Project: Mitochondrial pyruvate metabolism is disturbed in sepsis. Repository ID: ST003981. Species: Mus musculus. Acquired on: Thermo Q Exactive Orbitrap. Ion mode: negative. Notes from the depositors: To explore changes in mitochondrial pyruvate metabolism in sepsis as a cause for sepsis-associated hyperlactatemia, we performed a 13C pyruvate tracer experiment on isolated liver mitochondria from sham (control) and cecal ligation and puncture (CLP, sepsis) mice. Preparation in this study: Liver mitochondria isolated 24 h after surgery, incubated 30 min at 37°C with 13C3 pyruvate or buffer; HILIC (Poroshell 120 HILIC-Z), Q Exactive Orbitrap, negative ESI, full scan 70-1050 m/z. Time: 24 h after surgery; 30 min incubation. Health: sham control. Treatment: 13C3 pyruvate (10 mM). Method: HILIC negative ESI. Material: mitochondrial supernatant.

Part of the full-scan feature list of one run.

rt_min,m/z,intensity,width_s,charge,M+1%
22.20,529.422,3.1e5,22,-,-
22.21,286.238,2.2e6,32,1,18
22.21,273.181,7.4e5,23,-,-
22.21,325.248,5.7e5,44,-,-
22.22,314.232,3.4e5,21,-,-
22.23,227.176,1.5e6,31,-,-
22.26,302.260,5.4e5,21,-,-
22.26,186.085,3.4e5,36,-,-
22.29,268.118,3.6e6,50,1,13
22.29,125.061,2.1e6,47,-,-
22.30,224.129,5.2e6,35,1,12
22.30,196.061,4.6e6,15,1,10
22.30,185.082,3.2e6,49,-,-
22.30,198.113,2.7e6,58,1,10
22.30,201.124,1.7e6,17,1,10
22.30,174.113,1.3e6,32,-,-
22.30,147.030,8.7e5,220,-,-
22.30,241.108,3.4e5,16,-,-
22.31,226.108,1.8e6,55,-,-
22.31,147.020,8.8e5,640,-,-
22.31,231.171,5.5e5,23,-,-
22.31,510.329,4.2e5,21,-,-
22.31,171.150,3.1e5,18,-,-
22.32,192.103,4.1e5,46,-,-
22.33,255.134,7.6e5,16,-,-
22.37,143.091,3.1e5,28,-,-
22.38,241.127,7.4e5,34,-,-
22.38,401.337,4.0e5,32,-,-
22.42,168.989,1.2e6,13,-,-
22.42,212.979,5.7e5,14,-,-
22.42,169.050,3.7e5,6,-,-
22.43,142.087,4.1e6,28,-,-
22.45,240.123,5.4e6,64,-,-
22.49,283.165,5.8e5,19,-,-
22.50,213.124,3.2e6,17,-,-
22.50,237.160,1.0e6,21,-,-
22.50,314.269,8.4e5,17,-,-
22.51,283.117,1.1e6,17,1,18
22.51,254.085,9.0e5,19,-,-
22.52,155.108,4.5e5,41,-,-
22.52,314.123,3.0e5,50,-,-
22.53,169.050,4.0e5,6,-,-
22.54,230.139,1.3e6,26,-,-
22.54,319.141,4.2e5,17,-,-
22.56,214.127,3.3e5,20,-,-
22.57,271.246,1.1e6,27,-,-
22.57,299.160,4.2e5,18,-,-
22.57,385.305,3.3e5,29,-,-
22.58,169.050,3.5e5,7,-,-
22.59,266.139,1.6e6,24,-,-
22.60,209.165,9.1e6,23,1,12
22.60,274.201,1.4e6,39,-,-
22.61,269.186,3.7e5,36,-,-
22.62,246.134,6.6e5,34,-,-
22.62,281.222,3.9e5,105,-,-
22.64,270.243,6.3e6,29,-,-
22.64,239.139,5.1e5,29,-,-
22.65,201.077,1.0e6,29,-,-
22.66,311.196,3.3e5,52,-,-
22.66,238.071,3.1e5,14,-,-
22.67,255.171,4.6e5,71,-,-
22.68,209.129,6.7e5,21,-,-
22.68,169.050,3.8e5,6,-,-
22.69,270.080,4.6e5,13,-,-
22.72,271.056,6.3e5,15,-,-
22.73,116.928,1.1e7,19,-,-
22.73,260.149,7.7e6,16,1,12
22.73,185.129,1.4e6,23,-,-
22.73,212.137,9.5e5,23,-,-
22.73,356.206,8.6e5,24,-,-
22.76,352.156,1.3e6,106,-,-
22.76,169.050,3.7e5,3,-,-
22.77,229.163,2.2e6,34,-,-
22.77,178.087,1.2e6,24,-,-
22.79,264.123,1.5e6,18,-,-
22.80,278.115,1.9e6,18,1,14
22.80,128.080,4.3e5,19,-,-
22.80,357.237,3.6e5,24,-,-
22.81,501.281,5.3e5,12,-,-
22.81,86.061,4.7e5,53,-,-
22.84,115.076,2.1e6,20,-,-
22.84,343.258,8.8e5,17,-,-
22.84,256.191,3.9e5,63,-,-
22.84,149.061,3.3e5,20,-,-
22.85,127.076,5.0e6,25,-,-
22.85,183.102,3.2e6,16,1,11
22.85,284.185,3.1e6,20,-,-
22.85,230.175,1.5e6,24,1,16
22.85,302.159,1.1e6,24,-,-
22.85,330.154,7.5e5,19,-,-
22.85,139.113,6.5e5,15,-,-
22.89,358.058,6.5e5,16,-,-
22.89,169.051,4.2e5,69,-,-
22.90,113.061,2.7e6,24,-,-
22.90,85.030,2.2e6,85,-,-
22.90,129.092,1.6e6,49,-,-
22.91,254.103,1.2e6,38,-,-
22.91,285.189,5.2e5,18,-,-
22.94,327.264,2.3e6,18,-,-
22.94,299.196,3.4e5,33,-,-
22.95,73.029,3.7e6,4,-,-
22.95,312.144,4.4e5,124,-,-
22.96,212.136,6.3e5,4,-,-
22.96,471.271,8.8e5,13,-,-
22.96,228.129,3.7e5,13,-,-
22.96,487.265,3.4e5,12,-,-
22.96,230.130,3.2e5,14,-,-
22.97,156.139,2.1e6,17,1,10
22.97,455.275,1.6e6,14,1,26
22.97,99.009,7.7e5,2,-,-
22.98,328.267,4.4e5,15,-,-
22.99,169.087,2.6e6,18,1,10
22.99,294.131,1.2e6,13,-,-
22.99,457.291,5.0e5,11,-,-
22.99,308.116,3.9e5,11,-,-
22.99,310.237,3.7e5,19,-,-
22.99,442.299,3.4e5,10,-,-
23.00,425.264,1.9e6,10,1,23
23.00,422.202,1.5e6,12,1,15
23.00,125.097,9.1e5,24,-,-
23.00,237.124,7.8e5,13,-,-
23.00,441.260,7.3e5,10,-,-
23.00,438.197,4.8e5,13,-,-
23.00,117.925,3.1e5,562,-,-
23.00,288.144,3.1e5,44,-,-
23.01,73.029,6.2e6,11,-,-
23.01,498.318,6.1e5,11,-,-
23.01,293.222,3.9e5,24,-,-
23.01,527.334,3.6e5,20,-,-
23.01,401.228,3.5e5,12,-,-
23.01,457.254,3.4e5,11,-,-
23.01,541.313,3.2e5,15,-,-
23.02,188.093,2.0e6,39,-,-
23.02,285.181,1.7e6,31,1,15
23.02,441.296,1.1e6,13,-,-
23.02,328.048,7.9e5,17,-,-
23.03,99.009,9.0e5,8,-,-
23.03,214.136,4.9e5,13,-,-
23.06,212.123,4.6e5,12,-,-
23.06,509.323,3.3e5,25,-,-
23.07,471.307,4.2e5,18,-,-
23.07,315.227,3.2e5,20,-,-
23.08,226.138,2.0e6,5,-,-
23.08,440.284,1.2e6,10,-,-
23.08,511.339,7.7e5,20,-,-
23.08,226.180,5.7e5,22,-,-
23.08,171.122,3.8e5,49,-,-
23.09,461.262,5.6e5,10,-,-
23.09,248.165,4.1e5,30,-,-
23.09,485.286,3.6e5,25,-,-
23.11,439.280,4.5e6,10,-,-
23.11,469.291,2.4e6,13,1,28
23.11,467.276,5.9e5,13,-,-
23.11,499.302,4.1e5,22,-,-
23.11,326.068,3.8e5,15,-,-
23.12,436.218,3.2e6,18,1,16
23.12,298.164,1.6e6,78,-,-
23.12,241.107,6.1e5,48,-,-
23.12,456.315,6.0e5,15,-,-
23.12,493.328,4.5e5,21,-,-
23.12,465.296,4.5e5,10,-,-
23.12,483.307,4.4e5,16,-,-
23.12,513.318,4.1e5,20,-,-
23.12,280.154,4.0e5,5,-,-
23.12,299.185,3.7e5,15,-,-
23.12,483.271,3.4e5,19,-,-
23.12,310.125,3.4e5,19,-,-
23.12,336.147,3.3e5,19,-,-
23.13,555.329,3.8e5,17,-,-
23.13,311.121,3.1e5,14,-,-
23.14,238.144,3.8e6,78,-,-
23.14,227.142,1.5e6,15,-,-
23.14,512.334,6.0e5,11,-,-
23.14,201.132,3.5e5,19,-,-
23.14,439.317,3.1e5,16,-,-
23.15,453.296,9.7e6,11,1,24
23.15,455.311,2.1e6,14,-,-
23.15,322.131,1.7e6,16,-,-
23.15,209.105,1.2e6,27,-,-
23.15,475.278,9.7e5,12,-,-
23.15,415.244,5.7e5,13,-,-
23.15,497.322,5.4e5,14,-,-
23.15,262.121,5.4e5,15,-,-
23.15,386.253,3.7e5,25,-,-
23.15,450.234,3.6e5,18,-,-
23.15,525.318,3.3e5,33,-,-
23.16,401.264,3.9e5,22,-,-
23.16,100.926,3.5e5,51,-,-
23.16,102.932,3.4e5,118,-,-
23.17,284.102,4.2e5,43,-,-
23.17,226.150,2.4e6,10,1,12
23.17,328.248,1.0e6,24,1,21
23.17,286.128,8.6e5,112,-,-
23.17,220.134,8.1e5,25,-,-
23.17,229.151,3.5e5,14,-,-
23.18,260.149,1.1e7,18,1,14
23.18,226.139,2.6e6,12,-,-
23.18,308.146,2.0e6,18,-,-
23.18,508.347,6.3e5,14,-,-
23.18,169.123,6.2e5,26,-,-
23.18,226.152,5.8e5,17,-,-
23.18,239.148,5.6e5,40,-,-
23.18,385.269,3.6e5,22,-,-
23.19,481.291,1.3e6,15,1,29
23.19,450.296,5.2e5,13,-,-
23.19,388.196,3.9e5,30,-,-
23.19,173.118,3.7e5,25,-,-
23.20,223.145,5.5e6,18,1,13
23.20,523.339,3.5e5,18,-,-
23.21,507.344,2.1e6,15,-,-
23.21,165.056,6.1e5,14,-,-
23.21,271.165,5.9e5,16,-,-
23.21,309.150,3.5e5,14,-,-
23.22,226.140,1.5e6,6,-,-
23.22,354.063,1.1e6,14,-,-
23.22,525.354,1.0e6,18,1,33
23.23,99.009,9.5e5,10,-,-
23.23,580.433,6.3e5,11,1,38
23.23,437.222,4.4e5,9,-,-
23.23,509.287,3.6e5,11,-,-
23.23,215.092,3.2e5,17,-,-
23.24,353.279,8.5e6,18,1,21
23.26,201.113,1.9e6,21,1,11
23.27,270.243,5.9e6,20,1,17
23.27,179.108,3.1e5,29,-,-
23.29,244.118,1.6e6,24,-,-
23.29,262.180,9.6e5,27,-,-
23.29,172.134,5.6e5,25,-,-
23.29,226.154,4.2e5,6,-,-
23.29,256.143,3.1e5,13,-,-
23.30,226.150,1.5e6,10,-,-
23.30,225.100,7.1e5,16,-,-
23.30,539.333,5.6e5,18,-,-
23.30,194.082,5.1e5,123,-,-
23.30,334.177,3.1e5,65,-,-
23.31,325.175,7.4e5,16,-,-
23.31,256.146,3.5e5,12,-,-
23.31,164.084,3.0e5,17,-,-
23.32,282.133,3.8e6,16,1,16
23.32,271.154,9.7e5,24,-,-
23.32,99.009,9.1e5,7,-,-
23.34,372.201,1.0e6,21,-,-
23.34,315.118,8.0e5,18,-,-
23.37,301.212,1.5e6,24,-,-
23.38,224.092,1.3e6,16,-,-
23.39,338.268,3.5e5,17,-,-
23.40,180.103,2.4e6,18,-,-
23.40,314.159,1.4e6,62,-,-
23.44,244.155,4.7e6,22,1,13
23.44,314.196,2.4e6,19,1,17
23.44,99.009,9.0e5,5,-,-
23.44,198.088,7.6e5,14,-,-
23.45,210.113,6.0e6,16,1,11
23.45,300.144,1.1e6,46,-,-
23.45,258.170,1.0e6,36,-,-
23.45,241.191,9.9e5,35,-,-
23.45,185.118,7.5e5,34,-,-
23.45,299.168,3.2e5,41,-,-
23.48,140.080,4.7e5,18,-,-
23.52,251.115,9.0e5,17,-,-
23.53,139.076,4.9e6,20,-,-
23.53,282.206,1.4e6,35,1,19
23.54,99.009,8.5e5,5,-,-
23.54,216.132,5.3e5,15,-,-
23.55,343.258,2.7e6,31,-,-
23.55,379.295,1.2e6,17,-,-
23.59,215.128,4.6e6,17,-,-
23.59,283.238,9.0e5,32,-,-
23.60,196.098,2.1e6,29,1,13
23.60,99.009,8.6e5,2,-,-
23.62,127.113,1.6e6,17,-,-
23.62,329.206,5.6e5,22,-,-
23.62,344.261,5.2e5,31,-,-
23.62,137.061,3.3e5,56,-,-
23.63,221.129,3.8e5,23,-,-
23.64,206.118,3.1e6,20,1,12
23.64,226.150,4.2e5,9,-,-
23.64,299.196,3.2e5,61,-,-
23.65,332.162,4.6e5,20,-,-
23.65,356.169,3.9e5,43,-,-
23.65,313.248,3.3e5,42,-,-
23.65,384.201,3.0e5,23,-,-
23.66,213.169,1.1e6,22,-,-
23.66,199.097,8.2e5,20,-,-
23.66,271.129,3.1e5,17,-,-
23.66,368.206,3.1e5,18,-,-
23.67,99.009,7.7e5,4,-,-
23.68,323.196,3.7e5,28,-,-
23.69,212.165,8.9e6,25,-,-
23.69,295.201,7.8e5,38,-,-
23.70,385.269,3.6e5,30,-,-
23.70,318.164,3.3e5,16,-,-
23.70,358.185,3.0e5,85,-,-
23.73,343.185,7.1e5,16,-,-
23.73,226.139,3.8e5,17,-,-
23.73,283.165,3.5e5,51,-,-
23.74,264.123,1.5e6,18,-,-
23.74,411.321,1.2e6,18,-,-
23.74,238.108,1.1e6,21,-,-
23.74,208.098,8.1e5,35,-,-
23.74,181.123,4.5e5,36,-,-
23.75,252.087,5.6e5,15,-,-
23.75,284.113,4.3e5,25,-,-
23.75,210.066,3.9e5,131,-,-
23.76,273.181,4.2e5,26,-,-
23.76,357.274,3.5e5,105,-,-
23.76,265.131,3.2e5,18,-,-
23.77,355.222,4.3e5,27,-,-
23.78,316.167,8.4e5,19,-,-
23.78,412.325,3.2e5,16,-,-
23.79,224.165,1.4e6,37,1,16
23.79,344.169,4.2e5,96,-,-
23.80,207.150,2.9e6,27,1,13
23.80,220.097,2.2e6,13,1,15
23.80,184.098,2.1e6,19,-,-
23.80,375.277,5.0e5,26,-,-
23.81,339.300,1.4e6,29,1,22
23.81,168.139,1.1e6,30,-,-
23.81,99.009,9.3e5,11,-,-
23.81,322.164,3.3e5,38,-,-
23.82,223.082,1.1e6,127,-,-
23.82,467.312,4.6e5,13,-,-
23.84,270.134,6.2e6,18,-,-
23.84,343.222,4.0e5,32,-,-
23.84,385.305,3.1e5,29,-,-
23.85,276.136,4.7e5,13,-,-
23.86,287.196,9.3e5,24,-,-
23.86,327.227,4.0e5,26,-,-
23.86,293.222,3.1e5,43,-,-
23.86,211.097,3.1e5,16,-,-
23.87,300.180,9.6e6,18,-,-
23.87,399.321,4.4e6,31,1,25
23.87,123.082,1.5e6,16,-,-
23.87,274.129,1.2e6,27,-,-
23.87,142.095,9.6e5,21,-,-
23.88,213.113,7.3e6,13,1,11
23.88,253.155,3.0e6,28,1,16
23.88,222.149,2.8e6,26,-,-
23.88,357.237,4.9e5,40,-,-
23.89,141.092,1.0e7,27,-,-
23.89,241.163,1.6e6,16,-,-
23.89,271.084,9.8e5,127,-,-
23.89,299.232,6.4e5,26,-,-
23.89,269.194,3.6e5,32,-,-
23.90,260.149,6.0e6,14,1,12
23.90,209.067,3.7e6,134,1,7
23.90,301.183,1.6e6,16,-,-
23.90,169.123,1.2e6,14,-,-
23.90,271.137,8.8e5,16,-,-
23.90,225.113,6.1e5,34,-,-
23.90,223.153,4.4e5,22,-,-
23.91,242.175,8.3e6,19,1,14
23.92,313.212,2.9e6,21,1,19
23.92,268.191,2.1e6,30,-,-
23.92,216.132,3.5e5,18,-,-
23.93,243.170,3.3e5,46,-,-
23.94,242.131,1.5e6,6,-,-
23.95,285.253,6.4e5,20,-,-
23.95,241.155,4.3e5,78,-,-
23.95,359.253,4.2e5,49,-,-
23.96,345.274,3.0e5,44,-,-
23.97,483.307,2.0e6,10,1,29
23.97,327.263,1.3e6,23,-,-
23.97,453.216,4.8e5,5,-,-
23.98,224.092,2.4e6,16,1,14
23.98,192.139,1.2e6,29,-,-
23.98,582.449,5.9e5,14,-,-
23.98,330.154,4.0e5,21,-,-
23.98,206.155,4.0e5,28,-,-
23.99,485.322,1.2e6,14,1,32
23.99,555.329,4.1e5,51,-,-
24.00,196.134,6.6e6,18,1,12
24.00,452.213,3.4e6,17,1,18
24.00,471.307,9.0e5,20,-,-
24.01,140.108,1.6e6,19,-,-
24.02,244.145,3.0e6,15,1,18
24.02,114.092,1.6e6,24,-,-
24.02,152.144,5.4e5,11,-,-
24.03,557.345,9.6e5,17,1,27
24.03,483.270,6.6e5,11,-,-
24.03,97.066,5.3e5,17,-,-
24.03,338.126,5.2e5,15,-,-
24.03,525.318,4.6e5,33,-,-
24.04,355.258,1.7e6,15,-,-
24.04,272.149,1.6e6,20,1,19
24.04,253.191,7.0e5,19,-,-
24.05,169.050,3.3e5,20,-,-
24.05,325.144,3.1e5,10,-,-
24.06,274.201,2.2e6,17,1,17
24.06,537.318,1.6e6,12,1,29
24.06,507.269,8.0e5,11,1,26
24.06,305.134,7.9e5,16,-,-
24.06,515.297,3.7e5,10,-,-
24.06,513.318,3.4e5,33,-,-
24.06,570.412,3.1e5,9,-,-
24.07,243.136,1.5e6,16,-,-
24.07,527.333,6.7e5,18,-,-
24.07,596.428,3.8e5,15,-,-
24.07,487.302,3.6e5,20,-,-
24.07,380.246,3.4e5,11,-,-
